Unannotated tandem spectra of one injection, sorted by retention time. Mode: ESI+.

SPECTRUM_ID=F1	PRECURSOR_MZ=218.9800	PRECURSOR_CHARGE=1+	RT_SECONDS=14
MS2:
[62.982]=8,
[80.948]=4,
[82.945]=100,
[86.993]=5,
[87.977]=1,
[90.977]=27,
[98.975]=1,
[116.986]=1,
[159.050]=52,
[177.061]=32,
[202.056]=3,
[203.040]=1
END

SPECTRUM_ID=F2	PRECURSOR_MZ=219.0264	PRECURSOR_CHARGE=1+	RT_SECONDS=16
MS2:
[60.081]=1,
[62.982]=5,
[80.948]=3,
[82.945]=100,
[85.029]=10,
[86.993]=1,
[87.977]=1,
[90.977]=27,
[98.975]=5,
[116.986]=6,
[134.996]=4,
[159.050]=21,
[162.050]=1,
[177.061]=24,
[202.056]=1,
[203.040]=1
END

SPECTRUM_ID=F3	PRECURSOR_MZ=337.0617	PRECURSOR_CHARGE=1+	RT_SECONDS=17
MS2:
[61.974]=1,
[62.982]=4,
[72.081]=2,
[77.969]=1,
[80.948]=3,
[104.992]=1,
[132.003]=19,
[134.018]=1,
[138.053]=8,
[145.982]=1,
[146.019]=7,
[160.035]=4,
[162.050]=1,
[164.029]=4,
[174.014]=1,
[175.045]=10,
[178.009]=5,
[182.042]=2,
[189.061]=2,
[190.008]=1,
[191.076]=1,
[203.040]=1,
[203.077]=16,
[204.024]=30,
[205.028]=1,
[217.056]=7,
[221.053]=2,
[221.087]=6,
[233.051]=6,
[235.066]=2,
[247.066]=6,
[261.046]=4,
[265.064]=2,
[279.056]=18,
[293.071]=1,
[337.062]=100
END

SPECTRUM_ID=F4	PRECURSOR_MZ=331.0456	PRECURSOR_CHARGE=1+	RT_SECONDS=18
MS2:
[56.965]=45,
[72.960]=6,
[80.948]=13,
[82.945]=4,
[96.922]=8,
[125.107]=11,
[128.002]=5,
[130.018]=6,
[142.018]=9,
[144.033]=6,
[146.012]=6,
[156.033]=6,
[160.028]=7,
[162.044]=4,
[164.023]=13,
[172.028]=6,
[181.065]=6,
[182.033]=6,
[197.059]=6,
[199.039]=4,
[199.075]=23,
[200.023]=6,
[201.054]=9,
[213.055]=5,
[217.086]=12,
[225.055]=69,
[231.065]=8,
[243.065]=75,
[245.045]=4,
[251.034]=5,
[261.075]=16,
[269.044]=42,
[287.055]=100,
[288.058]=6,
[305.065]=33,
[331.049]=63
END

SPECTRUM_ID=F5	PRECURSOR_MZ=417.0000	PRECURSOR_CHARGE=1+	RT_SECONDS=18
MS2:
[62.982]=1,
[80.948]=6,
[108.082]=1,
[109.133]=1,
[171.995]=1,
[191.040]=2,
[199.990]=31,
[204.024]=1,
[210.147]=1,
[212.938]=1,
[213.913]=1,
[240.272]=1,
[255.032]=10,
[269.048]=3,
[316.756]=1,
[323.020]=8,
[337.035]=7,
[353.029]=2,
[359.043]=10,
[381.026]=100,
[382.029]=6,
[405.356]=1
END

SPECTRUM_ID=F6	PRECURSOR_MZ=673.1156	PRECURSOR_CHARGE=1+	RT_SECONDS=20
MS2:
[132.003]=3,
[138.052]=1,
[199.990]=10,
[203.076]=2,
[204.025]=10,
[217.055]=1,
[234.083]=1,
[247.066]=2,
[279.056]=7,
[280.064]=1,
[315.079]=65,
[316.083]=1,
[336.268]=2,
[337.062]=100,
[338.064]=3,
[359.043]=2,
[379.429]=1,
[381.026]=33,
[382.031]=1,
[441.808]=2,
[618.635]=1
END

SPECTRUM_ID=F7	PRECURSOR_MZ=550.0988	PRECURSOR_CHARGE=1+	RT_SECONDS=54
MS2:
[146.060]=16,
[159.906]=4,
[188.070]=100,
[205.097]=26,
[302.020]=7,
[346.011]=7
END

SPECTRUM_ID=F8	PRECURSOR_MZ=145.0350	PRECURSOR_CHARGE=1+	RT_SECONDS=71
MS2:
[78.997]=1,
[84.960]=19,
[97.008]=10,
[102.970]=4,
[104.008]=2,
[117.057]=1,
[118.065]=26,
[119.036]=1,
[120.981]=2,
[122.019]=100,
[145.035]=1
END

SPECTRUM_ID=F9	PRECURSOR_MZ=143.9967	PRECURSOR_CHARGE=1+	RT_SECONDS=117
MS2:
[56.965]=1,
[84.960]=100,
[97.008]=18,
[98.096]=2,
[102.013]=2,
[102.970]=23,
[120.023]=38,
[120.981]=13,
[121.026]=1,
[122.019]=57,
[138.990]=1
END

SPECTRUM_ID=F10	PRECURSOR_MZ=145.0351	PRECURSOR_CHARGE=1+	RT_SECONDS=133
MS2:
[78.997]=1,
[84.960]=15,
[97.007]=11,
[102.970]=1,
[120.023]=1,
[121.966]=1,
[122.019]=100,
[123.022]=3
END

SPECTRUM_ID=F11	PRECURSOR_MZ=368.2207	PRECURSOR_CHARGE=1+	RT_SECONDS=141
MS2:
[110.071]=14,
[236.194]=7,
[276.784]=6,
[322.211]=43,
[368.216]=100
END

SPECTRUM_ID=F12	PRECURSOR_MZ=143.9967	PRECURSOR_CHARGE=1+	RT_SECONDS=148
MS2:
[56.965]=2,
[60.958]=2,
[71.952]=1,
[78.997]=5,
[84.960]=100,
[97.008]=27,
[102.013]=2,
[102.970]=25,
[120.024]=54,
[120.981]=13,
[121.902]=1,
[121.966]=2,
[122.019]=87,
[143.997]=2
END

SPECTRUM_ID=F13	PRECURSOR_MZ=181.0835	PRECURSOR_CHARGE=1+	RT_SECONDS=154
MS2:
[56.965]=51,
[69.905]=6,
[97.991]=12,
[99.012]=6,
[111.968]=7,
[116.002]=29,
[116.972]=100,
[134.012]=11,
[135.007]=10,
[139.980]=7,
[139.989]=7,
[140.068]=6,
[140.951]=50,
[153.844]=6
END

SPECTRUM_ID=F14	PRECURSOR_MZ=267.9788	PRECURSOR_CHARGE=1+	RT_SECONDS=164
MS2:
[117.057]=42,
[118.061]=2,
[143.073]=23,
[169.052]=3,
[197.973]=4,
[205.855]=2,
[224.974]=4,
[225.969]=100,
[226.972]=3,
[267.978]=33
END

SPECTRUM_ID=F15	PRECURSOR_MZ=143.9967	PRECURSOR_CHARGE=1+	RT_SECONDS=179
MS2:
[56.965]=2,
[60.958]=2,
[75.877]=1,
[78.997]=3,
[79.018]=5,
[84.960]=98,
[88.023]=2,
[97.008]=27,
[102.013]=2,
[102.970]=25,
[103.044]=1,
[104.008]=1,
[120.024]=61,
[120.981]=9,
[121.026]=2,
[121.966]=2,
[122.019]=100,
[125.986]=2,
[140.840]=1
END

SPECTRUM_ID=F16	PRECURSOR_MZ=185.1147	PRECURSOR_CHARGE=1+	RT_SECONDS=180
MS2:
[84.960]=78,
[102.970]=18,
[120.980]=5,
[143.997]=8,
[162.007]=17,
[185.115]=100
END

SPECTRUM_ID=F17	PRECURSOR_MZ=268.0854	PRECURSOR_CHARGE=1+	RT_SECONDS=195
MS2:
[106.938]=5,
[227.059]=56,
[245.070]=100,
[263.079]=46
END

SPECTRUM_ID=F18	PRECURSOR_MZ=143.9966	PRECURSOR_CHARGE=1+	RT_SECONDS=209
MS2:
[56.965]=2,
[60.958]=4,
[60.987]=1,
[71.952]=1,
[78.997]=2,
[79.018]=7,
[84.960]=73,
[88.023]=4,
[97.008]=26,
[102.013]=4,
[102.970]=18,
[120.023]=50,
[120.965]=1,
[120.981]=9,
[121.966]=5,
[122.019]=100,
[134.012]=2,
[143.997]=1
END

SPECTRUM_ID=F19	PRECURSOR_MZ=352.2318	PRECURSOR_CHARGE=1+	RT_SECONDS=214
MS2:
[63.977]=4,
[103.851]=6,
[106.998]=5,
[130.960]=6,
[184.886]=6,
[249.193]=22,
[261.826]=7,
[292.199]=100,
[352.232]=75
END

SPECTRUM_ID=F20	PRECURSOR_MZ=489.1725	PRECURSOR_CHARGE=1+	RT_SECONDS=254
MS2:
[56.965]=4,
[79.111]=4,
[154.932]=8,
[172.943]=35,
[180.156]=4,
[183.908]=5,
[190.953]=28,
[195.959]=6,
[213.968]=6,
[236.870]=4,
[327.161]=6,
[363.183]=6,
[407.117]=10,
[425.130]=36,
[443.141]=100,
[444.144]=9
END

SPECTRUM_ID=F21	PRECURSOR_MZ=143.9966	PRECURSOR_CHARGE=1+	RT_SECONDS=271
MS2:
[56.965]=7,
[60.958]=6,
[62.929]=6,
[70.013]=3,
[78.997]=2,
[79.018]=53,
[84.960]=72,
[88.023]=38,
[97.007]=20,
[102.012]=2,
[102.970]=15,
[103.955]=2,
[116.001]=1,
[120.023]=32,
[120.965]=1,
[120.981]=7,
[121.966]=24,
[122.019]=100,
[133.986]=1
END

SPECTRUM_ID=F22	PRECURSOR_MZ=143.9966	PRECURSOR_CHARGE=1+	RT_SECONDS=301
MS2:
[56.965]=3,
[60.958]=7,
[60.987]=1,
[62.929]=17,
[65.998]=1,
[70.013]=2,
[78.997]=1,
[79.018]=25,
[84.960]=65,
[88.023]=14,
[97.008]=17,
[97.028]=2,
[102.012]=2,
[102.970]=13,
[103.955]=7,
[120.023]=28,
[120.965]=7,
[120.980]=6,
[121.966]=71,
[122.019]=100,
[134.013]=2
END

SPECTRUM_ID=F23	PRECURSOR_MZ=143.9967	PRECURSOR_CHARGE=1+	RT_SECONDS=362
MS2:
[56.965]=15,
[60.958]=15,
[62.929]=21,
[68.012]=3,
[70.013]=6,
[79.018]=96,
[84.960]=86,
[88.023]=60,
[97.007]=20,
[102.970]=19,
[103.956]=6,
[116.001]=3,
[120.024]=26,
[120.965]=15,
[120.981]=12,
[121.966]=100,
[122.019]=94
END

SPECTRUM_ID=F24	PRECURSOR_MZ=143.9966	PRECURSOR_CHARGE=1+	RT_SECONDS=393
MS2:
[56.965]=4,
[60.958]=3,
[62.929]=16,
[70.013]=2,
[75.953]=2,
[79.018]=45,
[84.960]=37,
[88.023]=31,
[97.008]=3,
[102.970]=9,
[103.955]=9,
[120.023]=11,
[120.965]=8,
[120.981]=4,
[121.966]=100,
[122.019]=37
END

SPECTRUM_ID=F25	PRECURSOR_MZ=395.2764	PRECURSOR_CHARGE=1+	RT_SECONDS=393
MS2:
[55.917]=5,
[80.948]=7,
[93.003]=5,
[370.004]=7,
[375.094]=5,
[395.276]=100
END

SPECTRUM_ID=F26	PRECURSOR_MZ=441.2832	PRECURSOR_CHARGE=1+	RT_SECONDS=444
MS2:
[63.931]=5,
[170.220]=6,
[322.019]=7,
[387.819]=8,
[441.283]=100
END

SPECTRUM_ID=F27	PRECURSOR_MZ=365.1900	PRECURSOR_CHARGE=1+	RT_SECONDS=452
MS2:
[51.984]=2,
[70.958]=2,
[72.937]=3,
[81.070]=3,
[90.948]=4,
[95.049]=2,
[103.876]=2,
[197.025]=2,
[267.130]=2,
[279.103]=13,
[281.119]=30,
[283.135]=12,
[297.114]=3,
[299.129]=26,
[301.145]=100,
[302.150]=4,
[319.156]=83,
[320.159]=4,
[324.162]=3,
[337.167]=9,
[342.173]=5
END

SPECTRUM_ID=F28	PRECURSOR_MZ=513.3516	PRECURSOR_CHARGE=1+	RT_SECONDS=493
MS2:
[211.072]=6,
[278.854]=4,
[371.218]=4,
[513.352]=100
END

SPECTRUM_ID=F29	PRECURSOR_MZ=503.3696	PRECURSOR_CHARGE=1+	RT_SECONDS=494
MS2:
[57.070]=4,
[81.070]=12,
[95.086]=5,
[105.070]=8,
[107.086]=7,
[121.101]=7,
[169.823]=6,
[187.819]=6,
[351.800]=7,
[503.365]=100
END

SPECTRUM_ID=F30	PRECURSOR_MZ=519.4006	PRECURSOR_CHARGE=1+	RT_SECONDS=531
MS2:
[56.064]=6,
[239.162]=100,
[272.748]=8,
[295.751]=6,
[303.229]=11,
[310.041]=6,
[310.728]=7,
[519.401]=20
END

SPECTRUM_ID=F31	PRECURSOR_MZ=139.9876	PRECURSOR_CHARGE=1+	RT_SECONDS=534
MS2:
[56.943]=1,
[57.935]=16,
[72.937]=4,
[74.097]=7,
[83.085]=2,
[90.947]=2,
[98.961]=7,
[113.964]=4,
[116.972]=100,
[131.974]=2,
[139.988]=4
END

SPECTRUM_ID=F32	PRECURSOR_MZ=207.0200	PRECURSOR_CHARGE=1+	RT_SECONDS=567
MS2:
[50.919]=1,
[62.091]=1,
[70.075]=1,
[84.895]=1,
[115.964]=100,
[116.972]=3,
[119.992]=2,
[133.974]=36,
[156.990]=5,
[165.991]=6,
[184.001]=12
END

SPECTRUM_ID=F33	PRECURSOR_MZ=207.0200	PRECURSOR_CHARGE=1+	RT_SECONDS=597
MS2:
[62.052]=1,
[67.076]=1,
[115.964]=100,
[116.972]=7,
[125.972]=2,
[133.974]=33,
[156.990]=2,
[165.991]=7,
[184.002]=11
END

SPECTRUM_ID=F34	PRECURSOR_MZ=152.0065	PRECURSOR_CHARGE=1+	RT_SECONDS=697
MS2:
[78.999]=6,
[86.945]=3,
[88.004]=100,
[89.002]=14,
[97.010]=64,
[98.007]=7,
[100.014]=15,
[106.015]=7,
[111.020]=17,
[115.964]=22,
[117.959]=5,
[133.975]=15,
[138.980]=6
END

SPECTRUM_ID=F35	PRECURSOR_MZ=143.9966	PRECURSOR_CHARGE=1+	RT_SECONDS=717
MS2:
[56.965]=13,
[60.958]=9,
[61.928]=4,
[62.929]=14,
[70.013]=13,
[79.018]=100,
[81.014]=3,
[84.960]=49,
[88.023]=71,
[90.019]=2,
[97.008]=6,
[97.028]=4,
[98.096]=2,
[100.041]=1,
[102.970]=11,
[103.956]=5,
[115.964]=1,
[116.972]=3,
[118.967]=3,
[119.967]=3,
[120.024]=8,
[120.965]=24,
[120.980]=5,
[121.966]=64,
[122.019]=38,
[134.012]=1
END

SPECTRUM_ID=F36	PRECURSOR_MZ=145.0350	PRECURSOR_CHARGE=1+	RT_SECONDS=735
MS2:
[62.929]=4,
[78.997]=2,
[84.960]=9,
[97.008]=11,
[102.970]=2,
[103.955]=2,
[104.009]=2,
[121.966]=20,
[122.019]=100,
[140.030]=1,
[145.035]=2
END

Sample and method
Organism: Homo sapiens
Mass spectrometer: Q Exactive
Sample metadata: material: blood plasma; time: Visit2; clinical group: healthy baseline; method: C18 positive mode Q Exactive; sampling clock time: 8:05; extract: methanol-water (4:1)
Dataset: ONR Primary - Human-Plasma
Tags: GNPS, metabolomics, sleep, humans
